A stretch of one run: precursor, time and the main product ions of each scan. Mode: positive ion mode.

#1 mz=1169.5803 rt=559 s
87.0454 / 2
89.0611 / 3
91.0589 / 2
95.0172 / 2
103.0757 / 42
104.0791 / 4
133.0876 / 2
147.0475 / 3
147.1035 / 11
255.2350 / 2
1169.5778 / 100

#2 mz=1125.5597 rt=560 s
89.0611 / 4
95.0173 / 2
103.0757 / 39
104.0802 / 3
147.0491 / 2
147.1015 / 9
255.2318 / 3
309.2781 / 2
1125.5522 / 100

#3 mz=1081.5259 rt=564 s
87.0443 / 2
89.0602 / 4
95.0163 / 2
103.0757 / 44
104.0790 / 4
133.0858 / 2
147.0470 / 3
147.1014 / 10
225.0419 / 2
255.2318 / 2
1081.5248 / 100

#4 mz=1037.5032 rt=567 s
87.0446 / 2
89.0602 / 4
95.0164 / 2
103.0757 / 50
104.0790 / 3
133.0859 / 3
147.0471 / 2
147.1014 / 10
1037.4989 / 100

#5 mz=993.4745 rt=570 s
85.0765 / 3
87.0445 / 4
89.0601 / 7
95.0163 / 5
103.0757 / 83
104.0787 / 4
133.0858 / 4
147.0471 / 5
147.1014 / 18
225.0423 / 4
993.4725 / 100

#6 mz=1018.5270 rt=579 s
87.0445 / 5
89.0601 / 11
91.0578 / 5
103.0757 / 100
104.0802 / 4
115.0755 / 4
117.0911 / 5
133.0859 / 7
147.0470 / 8
147.1014 / 27
167.0553 / 7
239.0946 / 17
299.0611 / 10

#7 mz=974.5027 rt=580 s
87.0445 / 4
89.0602 / 9
91.0579 / 6
103.0757 / 100
104.0790 / 5
115.0755 / 4
133.0858 / 5
147.0470 / 9
147.1014 / 26
167.0553 / 7
239.0947 / 17
299.0613 / 12

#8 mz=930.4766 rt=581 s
89.0602 / 8
91.0578 / 5
103.0757 / 100
104.0789 / 5
133.0858 / 4
147.0471 / 10
147.1014 / 23
167.0552 / 8
239.0947 / 15
299.0611 / 10

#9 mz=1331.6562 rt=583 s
103.0757 / 100
104.0797 / 6
147.1013 / 20
1331.6487 / 82

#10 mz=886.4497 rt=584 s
89.0602 / 7
91.0578 / 4
103.0757 / 100
104.0789 / 5
147.0471 / 11
147.1014 / 24
167.0552 / 6
191.0731 / 5
237.0791 / 4
239.0947 / 15
299.0612 / 10

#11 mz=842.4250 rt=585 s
89.0602 / 6
91.0578 / 5
103.0757 / 100
104.0790 / 5
147.0471 / 8
147.1014 / 27
167.0553 / 6
191.0733 / 4
225.0425 / 4
237.0788 / 6
239.0948 / 12
299.0613 / 10

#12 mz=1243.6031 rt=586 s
89.0601 / 10
95.0173 / 5
103.0757 / 97
104.0802 / 8
147.1015 / 21
1243.5978 / 100

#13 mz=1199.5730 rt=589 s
87.0454 / 4
89.0611 / 6
95.0174 / 5
103.0757 / 100
104.0803 / 8
147.0491 / 6
147.1035 / 23
1199.5709 / 98

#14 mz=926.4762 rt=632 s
87.0445 / 5
89.0611 / 11
91.0588 / 4
95.0174 / 7
103.0769 / 100
104.0803 / 6
133.0878 / 4
147.0472 / 6
147.1035 / 20
225.0463 / 4

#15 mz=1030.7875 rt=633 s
85.1025 / 5
87.0455 / 8
89.0611 / 13
103.0757 / 85
104.0803 / 5
133.0860 / 8
147.0473 / 4
147.1015 / 18
247.2052 / 6
291.2315 / 5
309.2783 / 100
310.2815 / 22
1030.7946 / 8

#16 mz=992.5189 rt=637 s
89.0601 / 10
95.0162 / 6
103.0757 / 100
104.0792 / 6
133.0858 / 5
147.0491 / 6
147.1014 / 21
225.0430 / 6
253.2156 / 11
255.2317 / 7
309.2789 / 10

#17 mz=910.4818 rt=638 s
89.0601 / 10
91.0579 / 5
95.0164 / 7
103.0756 / 100
104.0802 / 6
133.0876 / 5
147.0470 / 7
147.1014 / 17
225.0434 / 4
299.0667 / 4

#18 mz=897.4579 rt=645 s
89.0611 / 9
95.0173 / 7
103.0757 / 100
104.0802 / 7
133.0877 / 4
147.0470 / 5
147.1015 / 17
225.0433 / 5
309.2780 / 10
451.2592 / 4

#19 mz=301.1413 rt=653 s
80.9491 / 35
82.9458 / 14
90.9781 / 37
96.9226 / 14
110.0727 / 38
175.0996 / 15
184.8905 / 28
192.1263 / 16
209.8795 / 31
217.1201 / 65
239.8909 / 44
269.8971 / 62
297.8966 / 46
301.1414 / 100

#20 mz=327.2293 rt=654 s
80.9485 / 10
82.9458 / 4
90.9777 / 3
118.9685 / 3
220.8866 / 3
235.8997 / 10
240.8771 / 3
263.8901 / 21
280.8482 / 13
280.9109 / 5
281.9078 / 7
282.8503 / 6
303.9244 / 3
327.2289 / 100

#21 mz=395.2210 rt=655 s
116.9735 / 52
158.9968 / 33
173.0132 / 64
174.9903 / 49
177.0081 / 58
189.0056 / 86
191.0235 / 29
203.0238 / 38
330.8200 / 48
331.1771 / 100
333.1786 / 39
349.1886 / 89
351.1848 / 48
367.2047 / 40

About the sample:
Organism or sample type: Homo sapiens
Mass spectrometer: Q Exactive
Preparation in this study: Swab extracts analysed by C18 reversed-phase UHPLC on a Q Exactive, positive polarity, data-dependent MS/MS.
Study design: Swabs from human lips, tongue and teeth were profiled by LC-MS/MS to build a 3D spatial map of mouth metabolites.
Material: mouth swab
Method: C18 RP-UHPLC, Q Exactive, positive mode
Title: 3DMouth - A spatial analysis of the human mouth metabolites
